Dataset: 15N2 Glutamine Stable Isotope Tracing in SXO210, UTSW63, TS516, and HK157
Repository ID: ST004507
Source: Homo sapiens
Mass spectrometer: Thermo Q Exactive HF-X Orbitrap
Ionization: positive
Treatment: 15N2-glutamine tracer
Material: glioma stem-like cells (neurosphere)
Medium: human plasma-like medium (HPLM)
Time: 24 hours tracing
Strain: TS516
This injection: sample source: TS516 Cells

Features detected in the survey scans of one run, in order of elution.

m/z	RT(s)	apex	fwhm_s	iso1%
116.074	392	1.2e5	8	-
198.087	392	1.1e5	7	-
89.034	392	5.1e4	33	-
403.910	392	3.2e4	8	-
322.077	392	3.0e4	53	-
149.059	392	2.3e4	8	-
139.017	392	2.1e4	12	-
241.154	394	7.2e4	10	-
73.077	394	2.7e4	19	-
166.107	395	1.8e5	37	-
252.048	395	3.3e4	8	-
216.867	395	2.9e4	23	-
200.893	396	1.2e5	28	-
348.867	396	4.4e4	20	-
222.054	397	7.8e4	64	-
90.976	397	2.9e4	8	-
87.100	397	2.5e4	11	-
381.045	398	5.9e4	9	-
357.001	398	3.9e4	8	-
109.076	398	3.4e4	20	-
465.141	398	3.1e4	32	-
315.016	399	2.2e5	8	-
499.185	399	1.3e5	7	-
365.071	399	9.6e4	9	-
321.025	399	8.6e4	8	-
543.149	399	8.5e4	6	-
384.020	399	6.7e4	7	-
302.113	399	5.9e4	12	-
339.035	399	5.3e4	9	-
124.087	399	3.5e4	16	-
89.079	399	3.3e4	20	-
317.015	399	3.1e4	7	-
126.970	399	2.8e4	8	-
494.156	399	2.8e4	7	-
158.137	399	2.4e4	6	-
184.064	399	2.4e4	13	-
365.059	399	2.3e4	5	-
521.167	401	1.0e5	7	17
559.123	401	8.0e4	7	-
359.055	401	7.9e4	8	-
477.203	401	7.7e4	6	-
323.061	401	6.6e4	9	-
318.078	401	6.1e4	8	-
405.006	401	5.2e4	9	-
240.103	401	4.3e4	6	-
381.036	401	3.8e4	7	-
420.980	401	3.7e4	8	-
341.027	401	3.5e4	9	-
575.096	401	3.4e4	6	-
426.988	401	3.3e4	8	-
472.174	401	3.3e4	7	-
442.961	401	3.2e4	12	-
193.118	401	3.1e4	9	-
324.095	401	2.5e4	7	-
419.315	401	2.5e4	9	-
164.066	401	2.5e4	12	-
581.105	401	2.2e4	5	-
236.072	401	2.1e4	8	-
136.940	402	1.5e5	22	-
124.024	402	9.8e4	19	-
336.998	402	7.4e4	11	-
537.141	402	5.3e4	5	-
343.077	402	4.9e4	7	-
389.033	402	4.5e4	8	-
229.154	402	3.4e4	12	-
375.029	402	3.1e4	6	-
120.966	403	1.9e5	16	-
262.981	403	1.7e5	19	-
146.165	403	4.1e4	41	-
131.118	403	3.6e4	9	-
314.146	403	3.4e4	22	-
224.087	403	2.9e4	21	-
81.988	403	2.8e4	13	-
74.097	404	1.7e5	18	-
206.077	404	9.9e4	9	-
186.995	404	8.2e4	15	-
202.969	404	7.4e4	16	-
185.021	404	4.3e4	44	-
150.026	404	3.1e4	5	-
171.131	405	8.3e4	14	-
290.883	405	7.8e4	13	-
294.928	405	3.8e4	14	-
225.042	405	2.4e4	9	-
296.102	405	2.2e4	16	-
162.150	406	2.9e5	5	12
158.012	406	1.9e5	19	-
166.051	406	1.7e5	22	10
222.004	406	1.6e5	19	-
184.919	406	1.6e5	26	-
262.977	406	8.4e4	19	-
206.027	406	7.7e4	12	-
234.917	406	7.6e4	13	-
266.922	406	5.8e4	16	-
101.107	406	4.2e4	7	-
360.956	406	4.0e4	13	-
356.855	406	3.9e4	21	-
130.050	406	3.9e4	19	-
202.891	406	3.2e4	13	-
96.044	406	3.2e4	76	-
252.048	406	3.1e4	14	-
138.066	406	2.9e4	25	-
384.917	406	2.5e4	18	-
278.950	406	2.3e4	13	-
224.849	408	1.0e5	11	-
282.839	408	9.0e4	13	-
329.006	408	8.1e4	13	-
98.975	408	8.1e4	19	-
185.058	408	8.0e4	12	-
112.978	408	6.1e4	14	-
368.941	408	5.0e4	16	-
230.186	408	4.9e4	14	-
302.973	408	4.6e4	16	-
138.938	408	3.9e4	13	-
145.930	408	3.1e4	8	-
188.175	408	2.9e4	53	-
352.967	408	2.7e4	8	-
364.842	408	2.7e4	23	-
146.018	408	2.5e4	19	-
144.960	408	2.4e4	20	-
258.852	408	2.2e4	15	-
200.068	409	1.8e5	6	-
247.003	409	1.6e5	19	-
184.094	409	1.6e5	8	-
278.954	409	1.4e5	16	-
103.039	409	1.2e5	8	-
163.109	409	1.1e5	8	-
318.946	409	5.5e4	10	-
199.998	409	4.9e4	23	-
226.987	409	4.9e4	10	-
85.028	409	3.8e4	9	-
264.975	409	3.6e4	20	-
250.948	409	3.6e4	18	-
200.022	409	3.4e4	20	-
128.070	409	3.4e4	46	-
263.060	409	3.2e4	15	-
159.076	409	3.1e4	21	-
373.097	409	2.9e4	25	-
144.895	409	2.8e4	26	-
77.580	409	2.6e4	16	-
258.935	409	2.4e4	9	-
159.112	409	2.3e4	20	-
217.049	409	2.2e4	18	-
138.027	409	2.2e4	20	-
146.925	410	1.1e5	33	-
154.004	410	1.0e5	20	-
372.829	410	5.8e4	12	-
388.802	410	5.4e4	7	-
188.091	410	5.2e4	28	-
282.896	410	4.5e4	18	-
165.000	410	3.1e4	13	-
340.881	410	3.1e4	8	-
223.080	410	3.0e4	22	-
732.550	410	2.5e4	19	-
449.114	410	2.5e4	10	-
268.863	410	2.4e4	23	-
236.072	410	2.2e4	9	-
103.086	410	2.1e4	29	-
162.149	411	2.7e5	6	13
146.117	411	2.5e5	7	-
332.893	411	6.0e4	9	-
118.065	411	4.2e4	20	-
222.083	411	4.1e4	23	-
324.823	411	3.6e4	16	-
324.021	411	3.2e4	7	-
90.074	411	2.4e4	20	-
308.849	411	2.4e4	16	-
97.991	411	2.2e4	13	-
279.974	412	4.6e4	7	-
262.110	412	4.5e4	22	-
248.026	412	4.4e4	8	-
80.954	412	3.9e4	61	-
199.001	412	3.1e4	16	-
308.047	412	2.8e4	9	-
311.133	412	2.6e4	5	-
226.044	413	2.7e5	9	-
123.044	413	2.0e5	8	-
242.018	413	1.4e5	9	-
147.044	413	8.4e4	6	-
95.049	413	5.7e4	12	-
303.992	413	4.7e4	11	-
319.966	413	3.3e4	5	-
144.101	413	2.5e4	11	-
166.086	413	2.4e4	8	-
119.049	415	9.6e4	11	-
264.000	415	6.8e4	9	-
257.992	415	3.8e4	8	-
147.076	416	7.9e4	15	-
338.883	416	5.3e4	40	-
118.065	416	4.8e4	6	-
322.909	419	4.6e4	28	-
129.065	419	4.3e4	39	-
304.898	421	6.2e4	36	-
123.940	421	6.0e4	28	-
278.902	421	3.0e4	11	-
320.872	422	5.4e4	32	-
174.032	423	8.8e4	11	-
157.108	423	2.2e4	35	-
155.010	426	2.3e5	4	-
98.984	426	7.7e4	6	-
230.921	426	4.6e4	6	-
214.947	428	2.4e5	6	-
176.992	428	5.9e4	6	-
336.846	428	2.5e4	25	-
224.847	429	5.0e4	12	-
188.091	429	3.8e4	13	-
282.118	431	3.6e4	12	-
72.044	431	2.7e4	15	-
115.094	431	2.6e4	15	-
225.051	431	2.3e4	5	-
280.008	432	1.4e5	8	-
264.034	432	1.3e5	8	-
395.169	432	6.7e4	6	-
199.085	432	6.0e4	8	-
300.010	432	4.7e4	8	-
204.044	432	4.3e4	25	-
261.097	432	4.1e4	6	-
461.114	432	3.6e4	5	-
276.065	432	3.6e4	6	-
439.132	432	3.3e4	5	-
195.122	432	3.1e4	8	-
317.981	432	3.0e4	6	-
116.890	432	3.0e4	20	-
292.034	432	2.9e4	18	-
114.075	432	2.2e4	7	-
380.867	432	2.1e4	22	-
256.141	434	1.2e5	7	-
274.000	434	7.4e4	8	-
295.981	434	7.0e4	6	-
417.151	434	6.0e4	6	-
315.984	434	5.7e4	8	-
373.942	434	4.0e4	6	-
408.118	434	3.2e4	7	-
477.088	434	3.1e4	6	-
371.111	434	3.1e4	8	-
122.096	434	2.9e4	34	-
343.003	434	2.8e4	6	-
178.035	434	2.7e4	22	-
278.028	434	2.4e4	11	-
177.134	435	9.6e4	20	-
198.073	435	6.5e4	8	-
205.068	435	4.8e4	8	-
448.115	435	4.7e4	16	-
786.161	435	4.2e4	11	67
88.021	435	3.3e4	23	-
206.066	435	3.1e4	9	-
424.994	435	2.7e4	6	-
144.065	435	2.6e4	36	-
274.273	435	2.5e4	16	-
267.004	435	2.4e4	16	-
160.107	436	1.1e5	12	-
203.052	436	3.9e4	18	-
396.841	436	3.1e4	27	-
269.127	436	2.9e4	14	-
225.042	436	2.8e4	20	-
157.170	436	2.8e4	11	-
385.127	436	2.5e4	11	-
403.178	436	2.2e4	26	-
190.071	436	2.1e4	9	-
166.053	437	5.1e4	6	-
82.945	438	1.7e5	20	-
98.919	438	1.4e5	22	-
171.938	438	2.5e4	14	-
214.983	438	2.1e4	18	-
114.892	439	1.3e5	19	-
251.030	439	3.0e4	12	-
172.975	439	2.5e4	29	-
114.893	441	6.6e4	9	-
74.060	441	6.2e4	15	-
307.025	441	2.5e4	12	-
147.022	441	2.5e4	9	-
133.982	442	1.2e5	15	-
202.037	442	1.1e5	8	-
170.032	443	2.5e5	4	-
149.956	443	5.7e4	15	-
186.123	443	3.3e4	14	-
109.101	443	2.7e4	20	-
122.027	443	2.3e4	4	-
132.103	444	3.0e5	7	-
157.077	444	1.4e5	13	-
207.017	444	4.1e4	20	-
276.143	444	3.5e4	5	-
86.060	445	3.0e5	8	-
165.050	445	2.7e5	10	-
295.102	445	9.4e4	7	-
119.089	445	9.3e4	23	-
140.985	445	6.3e4	20	-
149.023	446	3.2e5	192	-
431.083	446	1.2e5	7	-
192.121	448	1.5e5	10	-
131.679	449	2.4e5	10	-
132.476	449	2.2e5	8	-
433.141	449	1.8e5	7	-
247.057	450	3.0e5	6	-
385.152	450	1.2e5	13	-
416.197	450	1.1e5	5	-
77.581	450	1.1e5	11	-
172.030	451	2.0e5	11	-
300.858	451	1.9e5	8	-
98.984	451	1.4e5	6	-
115.050	451	1.4e5	8	-
170.096	451	1.3e5	10	-
186.033	451	1.3e5	20	-
87.055	451	1.2e5	15	-
77.626	451	1.1e5	10	-
382.043	451	9.6e4	14	-
77.604	451	7.6e4	11	-
361.038	452	2.3e5	9	-
152.022	452	1.6e5	10	-
171.035	452	1.6e5	10	-
381.041	452	1.4e5	8	-
313.142	453	1.8e5	50	-
403.023	453	1.6e5	10	-
140.002	453	1.3e5	7	-
418.997	453	1.2e5	9	-
81.045	453	8.4e4	17	-
123.084	456	2.2e5	14	-
180.003	456	1.9e5	8	-
131.060	456	1.2e5	6	-
74.060	457	2.2e5	7	-
215.124	457	1.8e5	8	-
90.071	457	1.8e5	9	-
90.057	457	1.6e5	3	-
122.106	457	7.0e4	9	-
134.018	457	6.9e4	7	-
156.112	457	6.8e4	7	-
200.040	458	2.9e5	7	-
122.083	458	7.4e4	3	-
307.024	458	7.1e4	3	-
109.076	458	2.3e4	7	-
216.014	459	2.6e5	7	-
194.032	459	7.2e4	6	-
304.741	460	3.4e4	6	-
353.026	460	3.4e4	5	-
138.066	460	3.0e4	8	-
94.045	460	2.2e4	6	-
114.892	461	2.7e5	10	-
114.893	461	1.6e5	5	-
272.793	461	1.0e5	5	-
196.864	461	1.0e5	5	-
214.835	461	1.0e5	5	-
203.052	461	9.7e4	7	-
205.081	461	9.0e4	8	-
288.768	461	8.8e4	9	-
112.050	461	8.0e4	12	-
212.838	461	7.3e4	7	-
257.136	461	7.2e4	3	-
157.073	461	6.9e4	10	-
286.770	461	6.9e4	5	-
170.854	461	6.7e4	8	-
198.861	461	6.4e4	9	-
138.906	461	6.3e4	6	-
274.791	461	5.2e4	5	-
230.809	461	4.5e4	8	-
157.108	461	2.9e4	6	-
213.159	461	2.7e4	10	-
333.085	463	2.6e5	7	-
290.133	463	1.8e5	7	-
291.130	463	1.3e5	6	-
293.097	463	1.2e5	5	-
302.070	463	9.8e4	5	-
130.159	463	7.2e4	17	-
156.984	463	5.8e4	8	-
309.087	463	4.5e4	8	-
116.891	463	4.4e4	7	-
373.096	463	3.0e4	6	-
246.783	463	2.3e4	5	-
717.058	464	1.6e5	7	-
709.071	464	1.6e5	7	-
74.097	464	1.3e5	9	-
338.049	464	1.3e5	7	-
177.043	464	1.0e5	7	-
719.055	464	8.9e4	7	-
285.046	464	8.7e4	6	-
334.082	464	8.7e4	9	-
179.040	464	6.4e4	6	-
122.056	464	6.3e4	7	-
554.055	464	5.4e4	8	-
207.017	464	5.1e4	10	-
114.055	464	4.8e4	12	-
84.081	464	2.6e4	7	-
310.111	465	3.1e5	6	-
91.054	465	2.0e5	42	-
292.101	465	1.7e5	6	-
275.088	465	1.5e5	7	-
146.092	465	1.4e5	10	-
311.109	465	1.3e5	6	-
157.080	465	1.2e5	5	-
340.046	465	1.2e5	6	-
235.092	465	1.0e5	6	-
180.086	465	8.5e4	6	-
377.805	465	7.7e4	7	-
317.850	465	7.6e4	7	-
261.888	465	7.1e4	6	-
144.065	465	6.7e4	13	-
303.873	465	6.6e4	7	-
210.079	465	6.3e4	16	-
551.059	465	6.0e4	5	-
100.112	465	5.4e4	18	-
96.044	465	4.5e4	13	-
731.996	465	3.2e4	8	-
